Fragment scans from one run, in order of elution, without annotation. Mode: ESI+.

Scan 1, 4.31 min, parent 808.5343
104.1066,69|105.1116,15|146.9828,12|184.0744,9|487.2793,100|488.2822,28|489.2819,8|506.3633,8|546.3514,88|547.3516,24

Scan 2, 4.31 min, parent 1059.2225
104.1068,35|184.0739,40|487.2790,32|506.3590,8|524.3683,100|525.3740,39|546.3518,74|547.3541,30|1047.7327,14|1048.7360,13

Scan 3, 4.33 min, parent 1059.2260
104.1070,34|184.0739,31|487.2817,15|524.3701,100|525.3726,32|546.3528,69|547.3549,18|548.3602,7|1047.7323,16|1048.7339,10

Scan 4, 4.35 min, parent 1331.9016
104.1066,33|487.2778,29|488.2825,7|524.3752,6|546.3516,100|547.3555,32|548.3594,6|1069.7179,31|1070.7194,22|1071.7239,9

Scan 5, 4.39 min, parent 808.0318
104.1067,46|105.1100,10|184.0721,17|487.2790,100|488.2818,29|524.3740,8|544.3555,7|546.3502,98|547.3549,18|548.3525,7

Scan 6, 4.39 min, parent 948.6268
104.1070,18|184.0744,53|185.0761,4|258.1127,4|487.2838,4|506.3593,11|507.3607,5|524.3706,100|525.3722,34|546.3524,5

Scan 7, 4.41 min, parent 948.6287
104.1072,30|184.0741,59|185.0766,6|487.2809,4|506.3614,8|518.3197,4|524.3696,100|525.3722,29|526.3804,7|546.3495,11

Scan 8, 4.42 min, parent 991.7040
104.1070,22|184.0742,43|258.1168,4|487.2748,3|506.3626,9|524.3720,100|525.3745,32|526.3743,7|546.3517,10|547.3666,6

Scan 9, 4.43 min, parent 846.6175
104.1072,29|105.1110,2|146.9824,4|487.2784,69|488.2815,18|489.2829,3|546.3520,100|547.3546,30|548.3558,6

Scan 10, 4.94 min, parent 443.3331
81.0585,4|92.1136,4|149.0978,8|149.1297,4|159.0785,4|165.0903,5|312.2780,4|432.1772,4|441.2350,10|443.3335,100

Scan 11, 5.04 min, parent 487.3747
84.0456,6|126.0373,6|149.1005,6|155.0728,6|292.1638,8|321.2701,6|347.1979,7|469.3644,9|485.2519,6|487.3758,100

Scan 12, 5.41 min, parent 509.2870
93.0717,16|104.1079,14|142.0212,11|161.1305,14|175.1483,15|215.1696,13|243.2070,12|247.2437,10|287.2761,12|509.2861,100

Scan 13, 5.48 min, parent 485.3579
105.0699,2|161.0184,3|166.0835,2|187.1126,3|280.3021,3|293.2269,3|321.2760,11|322.2784,4|341.3066,3|485.3604,100

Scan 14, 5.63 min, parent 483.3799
96.0812,5|165.0918,6|194.1273,5|243.1731,4|288.1038,4|321.2835,9|322.2787,5|383.2247,4|481.3399,5|483.3785,100

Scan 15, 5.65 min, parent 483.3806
85.0325,8|137.1018,11|165.0895,8|187.0780,9|297.2163,8|321.2780,38|322.2473,9|322.2786,22|481.3728,7|483.3788,100

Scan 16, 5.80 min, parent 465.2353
163.1162,29|165.0925,100|166.0971,21|177.0881,27|191.1121,26|205.1249,32|217.1262,22|427.3602,14|463.3114,13|465.2347,43

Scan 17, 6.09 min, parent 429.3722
120.0808,40|149.0950,16|163.1114,15|165.0905,100|166.0891,12|177.0906,19|189.1327,14|191.1085,25|201.1275,12|205.1236,21

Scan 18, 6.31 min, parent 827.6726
184.0733,100|185.0778,15|203.1771,11|305.9694,16|381.2957,28|469.3639,26|640.6044,13|764.4940,10|765.5239,11|770.4852,11

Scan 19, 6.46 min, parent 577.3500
121.1056,6|150.0822,6|161.1372,6|176.1136,8|184.0755,9|192.1335,6|257.0540,7|459.3849,6|504.0591,6|577.3488,100

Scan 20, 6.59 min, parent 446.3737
149.0957,6|164.0844,35|165.0913,100|166.0947,18|177.0909,5|191.1065,7|203.1089,4|205.1236,15|428.3644,35|429.3660,11

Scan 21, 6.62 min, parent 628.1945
223.0630,49|225.0440,39|285.0072,33|299.0602,37|300.0625,32|355.0702,100|356.0711,33|357.0681,25|359.0297,44|371.1023,23

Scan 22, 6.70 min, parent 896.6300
264.2684,13|272.2558,12|282.2796,46|283.2819,11|300.2897,24|536.5048,23|554.5125,100|555.5179,40|572.5217,54|573.5288,27

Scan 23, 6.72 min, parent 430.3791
136.0888,10|137.0943,6|163.1121,6|164.0837,25|165.0914,100|166.0961,11|177.0925,5|191.1081,6|205.1213,7|430.3806,10

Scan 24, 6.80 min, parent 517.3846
149.0253,6|157.1006,6|183.1380,6|261.2375,6|327.2798,7|473.3639,7|482.2846,7|497.2148,6|515.3838,6|517.3828,100

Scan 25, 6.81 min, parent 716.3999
91.0553,7|111.0466,12|119.0856,100|120.0888,22|129.0528,13|184.0750,10|253.1255,8|271.1363,9|303.1809,30|497.2043,11

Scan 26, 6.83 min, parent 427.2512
164.0834,28|165.0927,100|194.9967,30|197.0126,37|213.0062,31|216.9998,45|232.9982,58|247.0133,40|265.0734,24|427.2478,27

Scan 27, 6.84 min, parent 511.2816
142.9392,100|143.9400,10|144.9396,15|160.9492,19|181.1224,9|230.1122,9|345.2257,9|439.5229,10|453.1153,10|454.7912,10

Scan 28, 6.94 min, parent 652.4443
176.1062,3|218.1537,100|219.1581,18|220.1667,3|264.8457,5|432.2863,3|435.2991,82|436.3012,30|437.3060,5|586.5150,3

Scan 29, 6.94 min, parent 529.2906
129.1324,9|142.9396,100|143.9404,7|144.9420,11|160.9479,10|177.0891,8|215.1274,10|243.1854,8|300.2993,7|304.2385,5

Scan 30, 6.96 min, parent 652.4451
178.1238,5|190.1171,4|218.1547,100|219.1537,18|220.1611,5|264.8274,4|435.2326,7|435.2982,64|436.3051,28|437.2997,9

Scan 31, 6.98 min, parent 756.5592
115.0797,5|172.1170,5|175.1451,5|184.0084,5|184.0724,85|199.0961,5|319.7971,6|339.1916,5|573.4828,5|756.5582,100

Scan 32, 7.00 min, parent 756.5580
125.0008,3|148.0085,2|184.0750,39|239.2361,3|476.7814,3|502.3378,4|577.4986,3|644.4294,2|753.5402,4|756.5586,100

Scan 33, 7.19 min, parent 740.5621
124.0822,11|217.2005,8|267.2584,8|273.7036,8|534.3065,8|560.5109,13|598.8730,8|656.4251,8|737.4781,14|740.5662,100

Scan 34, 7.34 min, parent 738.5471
177.1537,5|228.1047,5|267.8478,5|461.3075,5|484.3215,7|495.0323,5|679.8916,5|685.9848,4|735.6608,4|738.5495,100

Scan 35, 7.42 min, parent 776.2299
223.0648,40|225.0434,18|285.0089,21|299.0627,61|355.0694,100|356.0667,29|357.0671,18|359.0277,44|371.1020,37|373.0872,25

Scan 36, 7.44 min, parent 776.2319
167.0566,21|223.0639,33|225.0440,19|285.0085,23|299.0624,58|355.0701,100|356.0677,37|359.0309,57|371.1015,37|373.0835,23

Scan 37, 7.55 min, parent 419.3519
99.0434,3|106.0694,5|125.0615,5|153.0191,3|153.0550,100|154.0599,14|167.0759,6|265.1499,3|321.2485,3|419.3493,11

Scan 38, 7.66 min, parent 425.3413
137.0972,9|149.0959,15|163.1115,14|165.0921,100|175.1118,16|177.0926,24|187.1134,8|191.1079,16|205.1225,16|219.1397,13

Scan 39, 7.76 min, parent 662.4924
128.0305,6|137.0669,6|140.8627,4|351.6789,6|362.2673,5|421.2668,7|594.4004,9|594.5018,100|595.5070,27|596.5094,13

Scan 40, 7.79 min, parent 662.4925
172.1486,6|311.3604,8|340.2914,8|387.1334,7|446.2663,7|457.3688,6|523.4559,8|594.5062,100|595.5062,32|596.5146,11

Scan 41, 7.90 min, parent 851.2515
223.0645,47|299.0659,34|300.0628,23|355.0709,100|356.0720,28|357.0675,24|359.0260,45|371.1019,37|373.0841,25|429.0868,38

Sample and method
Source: Mus musculus
MS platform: impact
Study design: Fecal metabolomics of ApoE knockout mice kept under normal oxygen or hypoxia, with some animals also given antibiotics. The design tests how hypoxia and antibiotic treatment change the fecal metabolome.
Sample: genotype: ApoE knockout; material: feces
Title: ApoE-Knockout Mice Hypoxia Antibiotics
Keywords: Fecal, Mouse, Hypoxia
